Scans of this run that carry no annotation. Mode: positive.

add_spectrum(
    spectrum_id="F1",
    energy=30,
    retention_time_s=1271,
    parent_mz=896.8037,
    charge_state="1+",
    peaks={121.0996: 1000, 146.3753: 780, 635.2035: 952}
)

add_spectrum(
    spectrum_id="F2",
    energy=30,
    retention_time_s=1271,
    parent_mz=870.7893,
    peaks={95.0856: 481, 107.9258: 463, 135.1165: 384, 488.2646: 372, 548.7388: 377, 575.5018: 807, 603.5346: 1000, 838.2088: 378}
)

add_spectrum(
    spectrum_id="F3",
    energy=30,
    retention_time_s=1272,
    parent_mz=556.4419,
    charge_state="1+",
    peaks={67.9097: 403, 80.0245: 463, 89.0594: 895, 133.0858: 1000, 441.9212: 405, 515.2675: 399}
)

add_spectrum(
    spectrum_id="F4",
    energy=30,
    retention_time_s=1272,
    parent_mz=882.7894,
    peaks={145.1421: 898, 454.3674: 901, 509.2643: 948, 642.1552: 1000}
)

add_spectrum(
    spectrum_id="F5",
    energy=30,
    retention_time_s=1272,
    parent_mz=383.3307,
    peaks={66.3467: 231, 69.6809: 235, 90.3312: 217, 296.6070: 236, 329.5286: 188, 383.3297: 1000}
)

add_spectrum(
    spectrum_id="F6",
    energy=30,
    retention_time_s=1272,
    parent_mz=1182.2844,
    peaks={178.1651: 1000, 816.4534: 911}
)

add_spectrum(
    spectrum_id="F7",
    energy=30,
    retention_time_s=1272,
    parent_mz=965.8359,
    peaks={161.1334: 1000, 164.8786: 802, 552.0306: 819, 794.3608: 768}
)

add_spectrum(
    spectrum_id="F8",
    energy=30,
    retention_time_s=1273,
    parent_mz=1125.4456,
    peaks={165.1971: 774, 175.0336: 874, 200.1296: 871, 262.1637: 843, 306.0039: 783, 315.3577: 788, 323.7793: 795, 330.2310: 891, 332.0032: 927, 332.2440: 787, 351.1376: 832, 390.1353: 813, 394.8030: 875, 431.6874: 804, 478.2766: 968, 492.4819: 791, 629.9625: 859, 667.1972: 790, 708.1332: 815, 773.8511: 975, 791.3611: 813, 826.5013: 810, 843.6674: 779, 847.1289: 877, 889.1964: 803, 896.4713: 988, 940.5381: 1000, 1065.3918: 853}
)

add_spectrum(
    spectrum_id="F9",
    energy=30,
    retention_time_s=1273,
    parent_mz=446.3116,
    peaks={85.4792: 511, 88.1118: 1000, 102.1275: 694, 106.7794: 402, 108.3396: 525, 109.8784: 450, 149.7054: 416, 166.3997: 495, 193.4462: 461, 234.3139: 546}
)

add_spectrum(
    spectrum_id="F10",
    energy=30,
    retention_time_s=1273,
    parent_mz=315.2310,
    peaks={66.7787: 274, 88.1120: 1000, 155.7864: 296}
)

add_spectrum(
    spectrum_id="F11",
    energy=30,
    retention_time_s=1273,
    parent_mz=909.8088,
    peaks={128.8292: 1000, 148.2359: 856, 814.9368: 760}
)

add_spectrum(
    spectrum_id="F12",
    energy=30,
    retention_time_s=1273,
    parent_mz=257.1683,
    peaks={90.1184: 270, 206.9698: 275, 257.1683: 1000}
)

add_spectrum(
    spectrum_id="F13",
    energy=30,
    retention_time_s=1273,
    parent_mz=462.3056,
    peaks={51.0029: 597, 88.1120: 1000, 102.1276: 526, 285.7860: 432, 424.1523: 484}
)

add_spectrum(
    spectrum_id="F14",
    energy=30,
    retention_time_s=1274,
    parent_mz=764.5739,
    peaks={81.9230: 34, 102.1276: 1000, 104.1396: 40, 224.8937: 36, 244.8234: 36, 295.0167: 33, 493.8091: 37}
)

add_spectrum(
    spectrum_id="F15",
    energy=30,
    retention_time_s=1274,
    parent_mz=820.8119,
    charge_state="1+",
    peaks={89.0596: 732, 138.0611: 634, 147.0673: 615, 184.0744: 1000, 265.0629: 567, 596.1392: 550, 679.0411: 613, 749.6794: 602, 790.0170: 627}
)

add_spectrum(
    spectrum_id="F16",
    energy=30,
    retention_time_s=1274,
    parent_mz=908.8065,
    peaks={95.0858: 850, 100.9756: 682, 102.1274: 895, 109.1015: 704, 166.9250: 840, 589.5178: 752, 590.5282: 951, 612.5013: 913, 623.4971: 1000, 640.5406: 837}
)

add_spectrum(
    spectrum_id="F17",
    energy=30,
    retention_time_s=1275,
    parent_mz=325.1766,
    peaks={67.2860: 340, 87.6131: 324, 88.1120: 1000, 166.6627: 331, 213.4231: 384}
)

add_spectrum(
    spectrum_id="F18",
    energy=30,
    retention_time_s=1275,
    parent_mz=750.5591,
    peaks={88.1119: 1000, 163.8326: 62, 283.2633: 59, 324.0534: 52, 466.4332: 61, 538.8188: 57}
)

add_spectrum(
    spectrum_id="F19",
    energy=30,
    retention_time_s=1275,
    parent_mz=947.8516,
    peaks={101.1071: 33, 102.1275: 1000, 110.9450: 30, 145.9182: 31, 234.8666: 31}
)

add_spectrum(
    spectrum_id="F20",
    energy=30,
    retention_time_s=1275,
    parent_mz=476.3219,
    peaks={88.1122: 1000, 102.1276: 899, 131.8350: 646, 182.0795: 597}
)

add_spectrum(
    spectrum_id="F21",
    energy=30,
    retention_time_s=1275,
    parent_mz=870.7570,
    peaks={137.1777: 254, 399.7301: 224, 428.8177: 221, 585.4921: 478, 870.7616: 1000}
)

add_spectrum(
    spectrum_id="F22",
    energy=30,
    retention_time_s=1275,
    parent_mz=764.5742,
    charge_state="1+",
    peaks={102.1275: 1000, 103.1313: 95, 128.8424: 62, 374.2820: 67}
)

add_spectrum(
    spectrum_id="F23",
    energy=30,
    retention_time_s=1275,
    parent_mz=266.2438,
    peaks={51.3352: 31, 71.1388: 31, 80.7652: 33, 102.1275: 1000, 185.3381: 32}
)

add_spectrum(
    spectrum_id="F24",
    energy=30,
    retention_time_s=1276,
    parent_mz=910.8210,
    peaks={95.0853: 607, 119.0853: 343, 161.1329: 332, 201.1645: 331, 204.1513: 328, 250.2564: 322, 339.2897: 364, 591.5721: 1000, 611.5479: 439, 625.5166: 827}
)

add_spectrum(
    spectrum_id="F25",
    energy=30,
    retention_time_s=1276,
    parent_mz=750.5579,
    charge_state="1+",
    peaks={88.1119: 1000, 89.1155: 137}
)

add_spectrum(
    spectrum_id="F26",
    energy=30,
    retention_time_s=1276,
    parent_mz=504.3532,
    peaks={88.1120: 1000, 102.0941: 495, 102.1275: 544, 163.1918: 441, 427.1205: 551}
)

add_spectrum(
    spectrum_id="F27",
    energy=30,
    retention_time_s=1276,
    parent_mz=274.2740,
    peaks={57.8282: 189, 58.7921: 217, 62.8660: 184, 75.1894: 189, 75.3060: 183, 90.3724: 219, 101.1739: 185, 219.1846: 181, 219.4103: 177, 274.2739: 1000}
)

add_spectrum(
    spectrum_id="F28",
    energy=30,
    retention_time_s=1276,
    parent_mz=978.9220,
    peaks={102.1273: 1000, 103.1310: 220, 127.0519: 201, 638.5298: 250, 934.7049: 277}
)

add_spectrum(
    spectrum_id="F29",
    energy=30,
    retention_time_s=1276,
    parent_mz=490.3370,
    peaks={88.1121: 997, 101.2952: 371, 102.1274: 1000, 202.8899: 399}
)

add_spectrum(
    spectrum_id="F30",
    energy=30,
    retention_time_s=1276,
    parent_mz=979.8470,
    peaks={102.7201: 1000, 117.2585: 966}
)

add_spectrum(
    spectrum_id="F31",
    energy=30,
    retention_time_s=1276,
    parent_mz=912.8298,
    peaks={145.2785: 893, 188.6873: 829, 413.6084: 955, 712.0775: 1000, 797.5392: 859}
)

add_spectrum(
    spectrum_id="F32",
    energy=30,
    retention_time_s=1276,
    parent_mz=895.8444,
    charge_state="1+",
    peaks={95.0854: 394, 109.1011: 380, 318.0936: 255, 453.2498: 307, 603.5370: 399, 617.5530: 1000}
)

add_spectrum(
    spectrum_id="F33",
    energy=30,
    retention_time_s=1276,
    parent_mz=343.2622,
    peaks={88.1121: 265, 102.1278: 1000, 175.1913: 226, 261.7653: 213}
)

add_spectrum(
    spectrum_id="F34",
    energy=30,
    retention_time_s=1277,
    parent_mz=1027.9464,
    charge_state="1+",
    peaks={282.9496: 910, 402.3011: 910, 846.5804: 971, 854.7387: 912, 950.9490: 1000}
)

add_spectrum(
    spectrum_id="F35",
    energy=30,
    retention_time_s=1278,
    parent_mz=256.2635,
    peaks={81.6795: 85, 126.2120: 89, 256.2639: 1000}
)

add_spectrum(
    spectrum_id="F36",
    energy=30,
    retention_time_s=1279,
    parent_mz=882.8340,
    peaks={95.0858: 1000, 110.1051: 569, 168.9300: 501, 183.8440: 624, 501.0332: 505, 526.2331: 517, 582.5518: 582, 593.5423: 818, 608.5623: 668}
)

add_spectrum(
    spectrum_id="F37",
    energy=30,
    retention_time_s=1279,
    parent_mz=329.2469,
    peaks={60.6514: 115, 61.3185: 130, 66.5076: 124, 87.6803: 120, 88.1121: 217, 102.1275: 1000, 211.2912: 137, 211.3156: 142}
)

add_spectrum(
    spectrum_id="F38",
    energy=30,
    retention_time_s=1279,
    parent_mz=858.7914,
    peaks={107.8689: 963, 335.7345: 892, 641.8732: 1000, 729.5278: 842}
)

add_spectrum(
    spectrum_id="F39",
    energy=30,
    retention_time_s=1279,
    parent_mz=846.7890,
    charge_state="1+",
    peaks={111.4516: 165, 129.3810: 182, 149.7185: 165, 561.4850: 1000, 589.5250: 256}
)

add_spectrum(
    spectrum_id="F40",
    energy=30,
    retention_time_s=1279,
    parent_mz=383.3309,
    peaks={88.1119: 162, 109.9682: 132, 130.9020: 133, 383.3313: 1000}
)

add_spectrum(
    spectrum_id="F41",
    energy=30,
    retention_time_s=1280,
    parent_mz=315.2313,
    peaks={52.4148: 173, 52.6362: 197, 88.1118: 1000, 117.1411: 172, 219.3580: 178, 249.2676: 186}
)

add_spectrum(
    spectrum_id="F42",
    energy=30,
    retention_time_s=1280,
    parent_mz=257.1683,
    peaks={88.1124: 121, 94.9720: 106, 257.1675: 1000}
)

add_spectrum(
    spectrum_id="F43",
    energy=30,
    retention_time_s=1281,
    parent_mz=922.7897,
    peaks={109.1016: 61, 218.0241: 40, 244.8424: 44, 353.3062: 77, 604.5388: 92, 621.5693: 55, 622.5727: 63, 625.5148: 54, 626.5179: 64, 637.5306: 49, 922.7905: 1000}
)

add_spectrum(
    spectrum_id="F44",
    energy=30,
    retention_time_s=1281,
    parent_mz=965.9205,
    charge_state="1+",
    peaks={102.1274: 1000, 103.0342: 119, 103.1313: 297, 106.1338: 132, 332.3777: 126, 647.5942: 258}
)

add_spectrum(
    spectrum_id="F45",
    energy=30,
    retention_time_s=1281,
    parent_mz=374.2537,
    peaks={86.6812: 375, 88.1119: 904, 102.1278: 1000, 103.3036: 320, 167.7560: 363}
)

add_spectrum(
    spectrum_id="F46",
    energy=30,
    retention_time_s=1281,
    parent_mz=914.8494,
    peaks={109.1005: 1000, 149.1315: 593, 182.7905: 610, 188.9369: 475, 499.7650: 673, 601.5264: 816, 603.5419: 610, 615.5369: 956, 618.5624: 686, 632.5746: 630, 680.3572: 581, 786.7535: 597, 914.8361: 685}
)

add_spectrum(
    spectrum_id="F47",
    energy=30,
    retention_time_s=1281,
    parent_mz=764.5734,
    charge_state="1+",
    peaks={102.1277: 1000, 205.0820: 184, 253.2000: 190, 540.4413: 270, 666.0993: 226}
)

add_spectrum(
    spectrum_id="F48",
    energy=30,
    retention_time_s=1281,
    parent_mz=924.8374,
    peaks={141.0780: 814, 165.9033: 873, 445.2218: 1000}
)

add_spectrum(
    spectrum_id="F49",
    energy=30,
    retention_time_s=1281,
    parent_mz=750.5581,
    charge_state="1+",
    peaks={83.7269: 36, 88.1120: 1000, 258.4210: 35}
)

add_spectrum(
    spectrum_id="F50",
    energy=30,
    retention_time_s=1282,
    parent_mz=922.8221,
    peaks={152.8619: 718, 180.0080: 701, 187.1135: 646, 235.1807: 695, 294.7801: 663, 402.4110: 991, 604.5353: 1000, 622.5938: 772, 626.5219: 876}
)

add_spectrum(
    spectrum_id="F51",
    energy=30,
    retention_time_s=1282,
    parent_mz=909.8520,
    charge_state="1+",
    peaks={97.1019: 640, 101.0883: 944, 109.1011: 573, 336.6938: 683, 438.7279: 561, 625.5242: 605, 627.5292: 1000}
)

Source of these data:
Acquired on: Thermo Orbitrap ID-X Tribrid
Run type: pooled QC
Method: positive mode lipidomics, C18
Run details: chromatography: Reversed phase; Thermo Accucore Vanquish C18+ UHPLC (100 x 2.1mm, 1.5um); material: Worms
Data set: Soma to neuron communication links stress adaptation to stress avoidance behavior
